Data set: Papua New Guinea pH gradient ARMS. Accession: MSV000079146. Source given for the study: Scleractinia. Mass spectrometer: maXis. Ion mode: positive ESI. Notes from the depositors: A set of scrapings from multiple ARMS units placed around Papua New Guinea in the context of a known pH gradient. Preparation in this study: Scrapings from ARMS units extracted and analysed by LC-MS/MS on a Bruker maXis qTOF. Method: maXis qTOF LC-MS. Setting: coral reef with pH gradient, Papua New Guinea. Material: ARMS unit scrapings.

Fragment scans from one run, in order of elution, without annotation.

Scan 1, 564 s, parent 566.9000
#MZ,rel. int.
119.0858,16
123.1149,11
158.9619,74
171.1191,14
184.1190,11
207.1121,10
209.1310,9
216.9442,9
224.1557,12
226.9492,100
227.9529,12
259.2059,11
264.1853,9
337.2557,9

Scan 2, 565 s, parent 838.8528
#MZ,rel. int.
226.9497,67
294.9337,18
362.7224,16
362.9205,43
378.9446,29
430.9124,100
431.9104,14
498.8991,26
499.8981,12
515.8944,13
566.9041,13
769.4838,29
770.4753,31
771.5063,17

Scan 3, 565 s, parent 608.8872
#MZ,rel. int.
121.0642,17
200.9509,100
231.2126,20
249.1104,20
261.2140,16
266.9660,22
273.1572,16
310.9258,23
336.9240,26
505.2367,19
519.4218,17
520.9878,18
593.5693,17
605.4445,17

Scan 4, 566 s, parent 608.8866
#MZ,rel. int.
119.0212,14
147.1164,26
150.1322,12
158.9589,12
200.9498,100
201.9633,13
216.1770,12
226.9511,18
268.2620,14
268.9339,13
335.2596,17
336.9338,22
429.3115,13
606.3462,12

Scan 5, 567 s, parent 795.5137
#MZ,rel. int.
115.9774,9
184.0739,17
205.1036,12
226.9540,21
309.2310,9
354.8964,10
407.3244,10
453.1288,10
495.2793,11
679.3786,10
726.4540,15
727.4736,10
793.5474,10
795.5029,100

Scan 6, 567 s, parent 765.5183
#MZ,rel. int.
158.9614,68
216.9267,73
226.9496,81
329.2522,61
335.2596,61
336.9158,78
393.2916,77
394.2957,66
404.9099,59
420.8832,71
495.3621,84
496.3518,100
706.5344,91
707.5413,69

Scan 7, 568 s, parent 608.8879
#MZ,rel. int.
158.9642,15
173.0878,20
200.9488,100
201.9492,17
226.9501,19
242.9361,15
285.2179,15
309.2520,21
329.1619,16
336.9260,19
404.9179,18
445.2041,15
447.3189,16
605.9052,17

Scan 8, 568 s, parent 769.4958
#MZ,rel. int.
158.9624,23
184.0708,25
202.9548,21
226.9492,95
242.1368,25
294.9342,31
362.9246,87
363.4096,21
430.9113,82
477.3566,22
495.3333,30
707.5362,22
733.4615,20
769.4909,100

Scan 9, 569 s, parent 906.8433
#MZ,rel. int.
226.9546,50
362.9225,34
379.9223,21
430.9164,100
431.3517,23
498.9133,52
566.8887,22
566.8960,27
567.9557,22
627.2641,26
634.8881,25
692.8553,23
713.1760,22
796.4965,21

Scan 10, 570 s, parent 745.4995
#MZ,rel. int.
116.0758,17
184.0647,14
200.9490,16
217.1082,14
226.9513,48
241.0502,15
302.2291,18
309.2340,15
336.9271,65
381.3143,26
404.9156,24
493.2755,21
743.1930,14
743.6257,100

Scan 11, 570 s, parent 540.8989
#MZ,rel. int.
158.9608,17
174.9463,12
200.9494,100
226.9497,22
241.9162,13
249.1102,13
264.2639,14
266.2638,13
266.9885,12
268.3137,14
270.9706,12
310.9337,22
457.3199,18
537.3307,12

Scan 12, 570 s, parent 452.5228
#MZ,rel. int.
107.9676,7
135.1183,10
162.9377,9
168.0633,9
200.9489,10
228.2592,11
256.3012,8
280.2946,10
307.1621,8
369.2784,6
385.1605,9
408.8757,7
413.2739,8
452.5171,100

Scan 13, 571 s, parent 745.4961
#MZ,rel. int.
200.9496,58
226.9487,33
333.9035,13
336.9231,35
380.3201,19
397.1360,16
472.8951,15
477.3383,21
479.3497,13
514.9067,14
540.8903,13
742.5256,21
743.6295,100
743.7433,16

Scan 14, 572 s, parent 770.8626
#MZ,rel. int.
218.9203,12
226.9476,100
294.9297,16
307.2328,13
362.9231,52
411.2679,14
430.9055,45
461.3745,12
471.1337,16
498.9155,13
535.2360,12
566.8801,13
707.5745,12
768.4789,15

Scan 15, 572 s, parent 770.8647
#MZ,rel. int.
158.0715,13
184.0754,11
200.9573,15
226.9479,100
228.9512,12
294.9389,31
309.2444,12
362.9234,79
364.9312,11
430.9142,43
501.3693,12
634.8784,13
767.4682,15
768.4808,15

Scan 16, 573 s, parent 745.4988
#MZ,rel. int.
200.9532,26
329.1070,13
336.9241,51
380.3117,14
394.2852,13
404.9095,31
439.3836,14
477.3358,22
477.3483,29
478.3348,16
491.2567,18
495.3048,17
495.3358,12
743.6230,100

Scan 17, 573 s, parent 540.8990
#MZ,rel. int.
129.9857,14
134.0884,15
135.0118,14
154.1650,12
158.9661,15
200.9507,100
202.9472,16
208.1240,16
226.9503,12
238.9874,13
265.1704,12
279.1528,12
537.6155,13
537.6533,17

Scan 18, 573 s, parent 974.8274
#MZ,rel. int.
226.9508,47
294.9384,27
362.9219,19
363.1085,14
404.9451,13
430.9120,100
432.9056,13
457.9966,14
474.0732,14
498.8868,16
566.8885,25
582.9105,14
634.8753,20
770.5843,14

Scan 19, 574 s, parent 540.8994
#MZ,rel. int.
123.0786,14
142.9392,19
144.0908,16
200.9522,100
201.9524,24
202.9548,15
226.9470,24
265.9562,33
268.9416,28
294.9293,17
308.0392,16
336.9257,58
472.2924,15
538.5787,15

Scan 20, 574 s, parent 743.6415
#MZ,rel. int.
176.9322,11
181.0938,12
184.0680,14
200.9519,35
226.9500,18
243.9425,11
336.9283,48
362.9248,29
404.9201,26
439.3953,18
523.3856,11
555.2781,11
607.3080,10
743.6342,100

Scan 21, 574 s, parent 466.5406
#MZ,rel. int.
129.9828,10
158.9585,5
166.0882,4
200.9608,5
226.9513,4
242.2837,6
315.1214,5
325.1272,5
358.1475,4
404.3381,4
424.3247,4
464.3408,4
464.5338,4
466.5360,100

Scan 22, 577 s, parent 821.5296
#MZ,rel. int.
216.9179,75
226.9463,100
362.9310,80
422.9108,76
430.2067,82
447.9125,75
498.9090,81
519.3022,82
556.3704,75
634.8875,68
688.4711,69
803.8586,85
819.4930,76
819.5616,82

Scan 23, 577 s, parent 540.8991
#MZ,rel. int.
129.9853,22
135.0214,14
154.0986,14
158.9624,18
200.9499,100
226.9474,32
243.9390,15
264.2675,14
265.9525,14
269.8060,14
282.3179,13
448.3971,15
537.5914,16
538.5952,16

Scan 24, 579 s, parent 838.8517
#MZ,rel. int.
226.9519,83
228.9546,14
294.9345,24
362.9234,83
430.9135,100
498.8954,53
608.8573,14
634.8706,17
705.5153,16
751.5182,14
768.4602,17
771.5015,41
771.5791,14
829.3476,19

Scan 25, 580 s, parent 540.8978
#MZ,rel. int.
135.0025,22
174.9434,12
175.1224,12
200.9484,100
223.0897,13
270.9749,14
284.3338,12
310.9263,12
336.9224,15
343.2387,15
442.2933,13
537.5720,16
537.6015,14
538.5911,17

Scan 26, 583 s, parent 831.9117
#MZ,rel. int.
158.9649,8
200.9508,13
226.9468,11
261.2247,10
294.9314,9
352.9073,14
421.9075,10
430.9034,14
466.5331,100
467.5331,53
498.9120,11
630.0358,9
707.5449,11
828.7982,9

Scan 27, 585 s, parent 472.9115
#MZ,rel. int.
126.0160,14
147.9930,15
158.9618,15
173.0710,15
200.9486,100
226.9521,15
270.1477,15
289.8937,13
308.1068,16
315.1402,13
356.1476,16
404.9115,13
471.2683,14
471.3236,14

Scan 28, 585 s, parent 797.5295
#MZ,rel. int.
158.9604,31
184.0666,29
185.0761,27
226.9482,43
289.1588,31
310.1292,29
335.2685,33
385.2368,28
393.2863,29
404.8995,29
466.5270,29
506.8859,28
544.8882,31
795.3851,100

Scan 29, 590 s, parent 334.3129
#MZ,rel. int.
110.0608,14
123.0636,13
129.9880,27
130.0074,11
175.1186,5
200.9447,12
304.3176,12
306.3172,11
318.2215,11
334.3147,100

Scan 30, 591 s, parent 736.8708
#MZ,rel. int.
158.9635,30
226.9512,100
234.0851,18
239.1732,20
271.9753,29
272.2379,23
375.2203,21
394.8890,19
430.9190,49
446.9246,21
535.3377,24
733.5163,19
733.6154,26
734.6234,19

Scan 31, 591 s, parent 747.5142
#MZ,rel. int.
158.9653,33
200.9515,69
226.9497,19
243.9398,27
265.1069,20
270.9841,31
336.9265,93
363.9262,23
404.9071,40
426.2707,19
447.9013,21
709.3843,22
744.6172,23
747.5049,100

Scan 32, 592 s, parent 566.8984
#MZ,rel. int.
125.0957,4
158.9638,37
167.0818,4
177.1619,5
200.9519,5
209.1226,4
211.1412,4
226.9500,100
227.9534,7
294.9343,8
360.1569,5
362.9252,5
402.3026,5
459.3526,5

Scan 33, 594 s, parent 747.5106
#MZ,rel. int.
164.0293,18
200.9493,47
226.9504,37
268.9432,21
336.9230,100
337.9260,19
404.8987,18
430.9221,34
447.9148,21
472.9079,19
479.3514,28
488.8770,32
560.2349,20
745.6852,21

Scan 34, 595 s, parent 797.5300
#MZ,rel. int.
200.9469,59
226.9534,64
361.1294,57
362.9237,100
393.1277,53
401.9448,50
456.8707,50
488.8658,81
493.2811,52
528.8549,54
567.8802,53
592.2431,51
795.5345,53
795.5986,55

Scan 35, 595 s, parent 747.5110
#MZ,rel. int.
200.9503,50
226.9488,40
227.9507,9
243.9386,9
301.2105,10
336.9246,27
362.9193,16
404.1743,9
404.9132,10
479.3381,15
583.8553,9
607.4605,11
741.2061,9
747.5021,100

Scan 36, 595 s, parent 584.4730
#MZ,rel. int.
107.9712,7
158.9596,18
166.1037,7
171.1066,7
175.9566,12
200.9506,6
209.1094,10
220.1459,7
224.1353,28
226.9477,11
310.9139,7
378.0241,7
581.3669,7
584.4673,100

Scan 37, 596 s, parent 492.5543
#MZ,rel. int.
158.9605,12
200.9487,14
226.9544,10
268.9312,9
279.1707,11
291.8070,9
321.9985,9
357.1441,9
357.2331,9
427.3436,12
461.3440,8
479.3897,11
490.5386,9
492.5508,100

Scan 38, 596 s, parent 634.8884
#MZ,rel. int.
158.9628,26
164.9142,7
202.8182,5
226.9502,100
227.9530,14
228.9544,7
251.1752,6
255.1588,5
265.9458,5
294.9375,18
349.2795,6
391.2543,5
430.8381,4
576.2847,4

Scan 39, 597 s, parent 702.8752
#MZ,rel. int.
152.1014,7
158.9606,18
161.0179,6
164.9213,7
226.9499,100
265.9609,8
294.9360,25
295.9478,8
333.8978,6
362.9241,40
393.3001,6
430.9134,21
436.8759,9
670.4797,8

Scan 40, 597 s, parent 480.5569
#MZ,rel. int.
140.9732,10
200.9462,7
242.2801,11
243.9326,8
256.2982,9
279.1597,8
371.1665,9
395.2641,10
404.3771,10
437.3315,11
439.3649,10
441.3182,12
478.5214,9
480.5505,100

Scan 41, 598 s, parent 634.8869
#MZ,rel. int.
119.1122,4
158.9995,23
173.1809,7
201.0134,5
215.2251,4
227.0027,100
228.0059,14
229.0034,9
268.0480,5
295.0060,10
295.9939,4
363.0115,9
431.0162,5
499.0175,4

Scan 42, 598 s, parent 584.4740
#MZ,rel. int.
133.1309,33
159.0012,64
221.1848,38
227.0014,100
242.9798,46
243.9954,40
245.9872,42
256.2249,39
257.1082,39
291.2327,48
333.3332,42
393.3180,34
495.3073,36
536.7199,37

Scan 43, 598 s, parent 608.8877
#MZ,rel. int.
107.9891,10
130.0191,8
158.9974,9
200.9992,100
227.0042,35
243.9971,13
266.0249,22
267.0240,13
269.0058,9
326.1335,11
337.0056,17
378.9896,9
605.5529,9
606.8026,9

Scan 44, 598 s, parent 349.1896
#MZ,rel. int.
185.8517,39
261.2000,85
287.2281,100
291.2292,64
308.2790,34
347.2949,75

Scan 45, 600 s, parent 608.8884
#MZ,rel. int.
142.9711,14
200.9980,69
227.0018,29
271.0478,14
295.0053,15
303.2687,16
337.0069,100
340.2204,13
376.4634,17
405.0112,30
442.9749,16
470.0310,20
515.0111,15
571.5982,16

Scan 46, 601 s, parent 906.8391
#MZ,rel. int.
226.9518,28
242.0697,12
362.9260,41
430.9195,27
467.5318,12
498.8996,22
566.8887,15
634.8801,15
770.8445,24
770.9045,21
773.5192,100
774.5384,15
775.5222,20
838.8351,20

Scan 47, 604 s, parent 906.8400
#MZ,rel. int.
226.9463,55
362.9250,28
422.8736,19
430.9152,100
431.9148,31
490.8905,19
498.8995,65
518.3561,19
566.8916,60
567.8944,22
702.8559,19
773.5157,47
774.5120,22
904.4265,20

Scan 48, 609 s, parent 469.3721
#MZ,rel. int.
112.0435,16
128.9536,14
129.9843,20
130.9903,13
140.9583,15
185.1374,14
198.9977,14
221.9668,15
263.0864,15
265.9640,15
291.2949,16
466.5301,83
467.5358,100
469.3658,42

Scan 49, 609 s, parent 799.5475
#MZ,rel. int.
171.1129,31
226.9485,100
271.1988,35
296.1279,32
353.2932,32
362.9255,48
388.8625,33
391.9100,31
401.9335,32
522.3430,39
591.3086,32
605.3984,32
661.4629,32
692.8814,35

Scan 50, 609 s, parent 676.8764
#MZ,rel. int.
200.9504,32
226.9489,85
235.1622,21
265.9744,23
268.9334,23
336.9210,100
362.9264,25
404.9131,31
430.9125,30
453.8643,20
469.9210,23
472.8966,76
504.9565,19
540.8756,22

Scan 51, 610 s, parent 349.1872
#MZ,rel. int.
215.0068,100
232.0625,80
237.1409,92
264.2303,73
290.1614,73
305.1619,70

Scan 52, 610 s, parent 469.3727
#MZ,rel. int.
111.0367,14
129.9828,25
133.1010,12
158.9642,27
160.9665,13
200.9536,14
226.9490,12
330.1173,11
444.5380,12
466.1228,17
466.5294,100
467.0858,11
467.5374,71
469.3666,47

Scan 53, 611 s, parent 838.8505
#MZ,rel. int.
158.9600,21
226.9470,65
294.9335,27
357.2337,9
362.9226,44
392.1541,8
393.2909,15
430.9084,100
432.9161,11
497.0715,9
498.8936,22
566.8864,15
702.8510,10
773.5104,26

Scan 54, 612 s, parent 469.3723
#MZ,rel. int.
129.9837,19
130.0204,15
147.1116,17
197.9700,16
270.3295,14
300.3264,15
309.0527,15
329.1693,16
389.3401,14
401.2382,19
466.5304,33
467.4444,18
467.5377,100
469.3766,33

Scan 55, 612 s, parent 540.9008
#MZ,rel. int.
129.9886,24
135.0007,15
158.9637,28
194.1162,13
200.9518,100
226.9514,37
265.9677,16
266.9832,16
268.9438,14
279.2821,17
293.2293,19
310.9169,17
336.9367,13
366.8966,17

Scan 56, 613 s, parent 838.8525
#MZ,rel. int.
200.9478,12
226.9505,87
294.9377,49
362.9284,93
363.9247,20
395.3583,12
430.9178,100
431.9205,21
498.9024,36
500.9053,16
566.8926,14
634.8778,16
773.5363,15
837.2184,13

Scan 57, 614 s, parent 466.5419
#MZ,rel. int.
119.0937,8
128.9545,5
129.9848,11
158.9660,12
159.9677,5
161.0898,7
226.9489,12
242.2867,10
299.1533,5
348.1933,6
352.1634,5
425.3443,6
434.2273,5
466.5362,100

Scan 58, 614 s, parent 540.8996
#MZ,rel. int.
158.9549,14
200.9537,100
226.9527,43
230.9300,13
242.0916,13
247.2374,12
265.9588,23
267.1534,17
296.2961,16
307.0845,11
314.3079,12
378.9125,16
499.2810,14
538.6317,17

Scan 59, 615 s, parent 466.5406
#MZ,rel. int.
123.0815,10
129.9894,9
158.9639,14
197.9740,9
203.0324,8
226.9528,15
242.2883,11
294.1726,11
394.2036,8
399.1903,9
424.2532,8
424.3334,8
425.3417,10
466.5361,100

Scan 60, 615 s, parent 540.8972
#MZ,rel. int.
97.0965,17
158.9585,18
200.9538,100
225.1029,24
226.9462,17
238.9342,19
243.9377,19
265.9602,22
271.2843,17
314.3099,23
356.1072,20
410.0108,18
538.5844,27
538.6158,26

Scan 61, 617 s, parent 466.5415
#MZ,rel. int.
90.9745,8
123.9436,8
129.9912,7
158.9641,11
179.1016,7
204.0396,8
205.1213,7
242.2804,8
270.3138,7
272.3266,7
329.2026,6
336.0555,6
448.2762,6
466.5348,100

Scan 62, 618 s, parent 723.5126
#MZ,rel. int.
208.0956,20
226.9501,43
253.0491,22
268.9597,24
336.9238,21
385.1685,20
430.9092,26
472.9002,27
494.5588,21
495.2899,20
540.8872,31
586.4773,100
587.4918,44
721.6070,21

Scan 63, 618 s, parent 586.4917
#MZ,rel. int.
112.0209,41
149.0901,34
158.9621,58
200.9506,67
226.9487,100
244.9096,35
316.2062,36
319.2215,44
369.2557,36
382.9532,37
385.3183,40
515.3203,38
583.3774,36
584.4258,44

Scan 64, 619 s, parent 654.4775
#MZ,rel. int.
221.1181,7
226.9495,20
264.2662,5
315.1857,5
375.7903,5
430.9174,6
498.9094,6
586.4836,100
587.4855,27
588.4865,7
608.4435,5
608.4760,7
609.4739,7
651.5339,6

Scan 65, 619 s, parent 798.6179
#MZ,rel. int.
189.1326,40
226.9467,56
235.1821,38
289.1405,34
294.9359,34
401.2023,37
411.2901,45
412.2910,44
495.3472,100
496.3495,77
522.8435,36
594.8362,34
795.5655,34
795.7601,35

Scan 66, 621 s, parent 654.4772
#MZ,rel. int.
90.9754,15
158.9669,30
226.0856,15
226.9518,37
243.9390,26
336.9209,15
362.9157,19
586.4814,100
586.5472,16
587.4825,54
588.4957,16
608.4602,17
638.6290,16
652.1810,16

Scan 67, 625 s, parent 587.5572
#MZ,rel. int.
121.0980,59
130.9919,57
158.9571,57
160.9657,74
200.9583,70
225.0896,74
226.9433,100
330.3256,69
334.2145,75
356.2698,61
376.3300,62
470.2418,60
499.4193,82
585.4981,65

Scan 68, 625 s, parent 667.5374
#MZ,rel. int.
158.9591,25
200.9470,48
226.9477,100
243.1288,28
254.9465,25
256.9619,28
311.3099,28
383.2882,28
430.8994,25
436.2125,23
455.3005,22
600.4628,38
601.5073,30
664.5342,25

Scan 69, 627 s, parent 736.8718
#MZ,rel. int.
158.9627,17
226.9470,31
362.9231,43
363.9290,26
430.9105,79
469.8884,20
494.5666,25
495.5659,17
497.2739,18
572.8734,17
666.5680,16
667.5209,100
668.5294,42
669.5186,20

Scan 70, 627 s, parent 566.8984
#MZ,rel. int.
109.1029,5
123.0750,6
158.9598,43
161.1289,4
183.1222,5
226.9478,100
227.9496,15
230.9262,5
282.2739,6
294.9398,14
296.9460,4
310.3031,4
311.3175,9
352.3070,4

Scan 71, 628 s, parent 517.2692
#MZ,rel. int.
158.9633,80
175.0186,32
200.9484,39
226.9450,100
243.9305,34
432.2816,31
445.4015,36
450.3910,33
461.2559,48
485.1927,51
488.2209,46
489.2292,54
502.2216,33
515.3509,55

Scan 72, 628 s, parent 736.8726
#MZ,rel. int.
118.0256,18
226.9471,63
242.9214,19
362.9207,34
430.9021,48
495.5602,22
566.8959,19
600.4973,23
667.5201,100
668.5218,61
669.5374,34
702.8699,18
733.5551,19
734.5695,33

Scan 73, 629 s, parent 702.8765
#MZ,rel. int.
158.9608,14
226.9487,100
227.9527,7
264.2697,4
294.9372,16
307.2173,4
343.2162,4
362.9217,40
363.9313,5
430.9109,11
432.9131,4
494.5551,4
569.3574,5
700.5024,5

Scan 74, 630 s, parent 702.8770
#MZ,rel. int.
158.9634,7
226.9501,100
227.9543,12
294.9362,10
362.9238,15
396.9007,4
430.9135,10
565.4470,3
699.5054,5

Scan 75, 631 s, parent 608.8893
#MZ,rel. int.
129.9864,10
140.9592,12
158.9643,11
164.9178,23
200.9508,100
221.9713,10
226.9509,37
251.2261,12
265.9656,13
268.9346,11
320.8777,15
336.9310,35
606.3957,17
607.3840,10

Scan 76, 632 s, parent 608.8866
#MZ,rel. int.
164.9146,23
200.9501,56
209.1219,14
226.9510,41
265.9615,35
270.9709,12
309.3219,13
313.2406,16
336.9214,100
404.9146,48
447.9032,13
475.4313,15
573.8369,13
606.4637,26

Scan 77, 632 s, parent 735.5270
#MZ,rel. int.
150.1259,18
158.9623,23
200.9435,18
226.9498,79
243.9389,23
353.0839,20
362.9273,21
430.9129,31
456.4101,17
495.5450,19
496.5511,16
600.4946,44
667.5230,100
668.5336,29

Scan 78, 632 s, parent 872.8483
#MZ,rel. int.
226.9502,100
227.9559,20
362.9185,19
430.9142,46
494.5309,25
494.5619,23
498.9066,18
499.9095,18
606.4684,17
667.5511,19
722.8268,20
801.5566,22
802.5337,35
825.0445,18

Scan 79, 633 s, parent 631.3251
#MZ,rel. int.
158.9646,12
165.0883,17
179.1015,27
194.1255,100
225.0910,46
226.0965,15
226.9506,79
240.1131,33
285.1106,15
362.9213,19
367.1871,13
396.2268,25
494.5611,14
519.1804,23

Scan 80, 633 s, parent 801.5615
#MZ,rel. int.
158.9618,41
226.9499,92
270.9805,31
362.9279,62
374.8833,36
403.9528,28
415.2504,28
430.9129,100
494.5634,37
630.8961,30
634.8975,29
667.5245,41
668.5226,38
692.8427,42

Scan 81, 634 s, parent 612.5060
#MZ,rel. int.
102.9808,6
158.9610,6
189.1538,6
200.9491,6
226.9515,8
265.9648,6
295.9782,5
352.1933,5
393.2951,6
430.9035,7
477.1676,7
563.0785,6
590.3962,6
612.4979,100

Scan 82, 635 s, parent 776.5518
#MZ,rel. int.
124.0869,22
129.9927,19
197.9833,18
200.9515,24
226.9479,20
242.9226,21
362.9210,25
379.9232,23
431.2713,21
447.9072,24
497.2988,19
504.1267,18
682.2016,22
776.5426,100

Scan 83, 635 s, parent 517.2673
#MZ,rel. int.
106.9484,40
107.9675,61
158.9609,72
173.0899,35
200.9449,38
201.9571,50
226.9488,39
336.9407,47
389.1190,48
418.2405,39
487.2416,47
515.0302,35
515.2426,100
515.3616,43

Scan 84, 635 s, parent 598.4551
#MZ,rel. int.
153.1289,14
158.9612,26
200.9484,32
216.9173,17
218.1267,17
226.9500,100
260.1739,14
265.9616,21
281.1613,15
341.1677,33
359.1830,23
359.2542,15
552.3672,16
596.6065,17

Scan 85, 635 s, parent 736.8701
#MZ,rel. int.
226.9485,59
294.2346,19
362.9318,21
430.9106,39
466.3438,20
480.3246,19
494.5755,26
554.3710,20
566.8925,27
602.4448,18
667.5269,100
668.5348,57
702.8525,30
734.5720,21

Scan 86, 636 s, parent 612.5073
#MZ,rel. int.
123.1133,50
129.9858,44
150.1218,40
158.9633,44
200.9527,100
226.9472,73
228.8936,39
235.1199,43
283.2591,42
295.1499,69
298.9091,48
383.8873,49
516.3674,40
609.4294,51

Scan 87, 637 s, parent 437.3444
#MZ,rel. int.
111.1169,72
124.9131,80
135.1206,62
172.0443,71
235.2150,100
264.1603,66
289.2142,77
317.2224,67
368.1853,56
371.0972,61
394.2903,62
397.3082,63
435.2701,81
435.3177,89

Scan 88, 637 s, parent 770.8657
#MZ,rel. int.
150.9817,8
158.9623,13
200.9523,8
226.9503,100
227.9490,9
294.9371,27
362.9253,77
364.9496,7
401.2412,8
430.9134,48
431.9060,9
563.2845,8
573.3037,10
768.6088,11

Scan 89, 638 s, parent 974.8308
#MZ,rel. int.
226.9499,32
294.9283,33
362.9274,63
420.8702,22
430.9156,100
494.5617,48
498.8996,57
566.8882,54
634.8719,53
702.8358,40
702.8561,22
702.8763,33
770.8387,29
913.3055,22

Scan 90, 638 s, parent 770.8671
#MZ,rel. int.
119.9544,6
136.1104,7
158.9619,8
226.9502,100
265.9660,6
294.9400,21
325.1445,7
362.9247,58
430.9144,53
494.5721,6
498.9180,7
519.3039,6
566.8737,7
573.2999,6

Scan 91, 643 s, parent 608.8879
#MZ,rel. int.
123.0780,13
128.1184,12
129.9848,12
158.9644,14
191.1185,14
200.9502,100
226.9484,39
227.9582,34
265.9669,30
268.1176,13
294.1422,13
331.1859,13
336.9210,25
589.4194,15
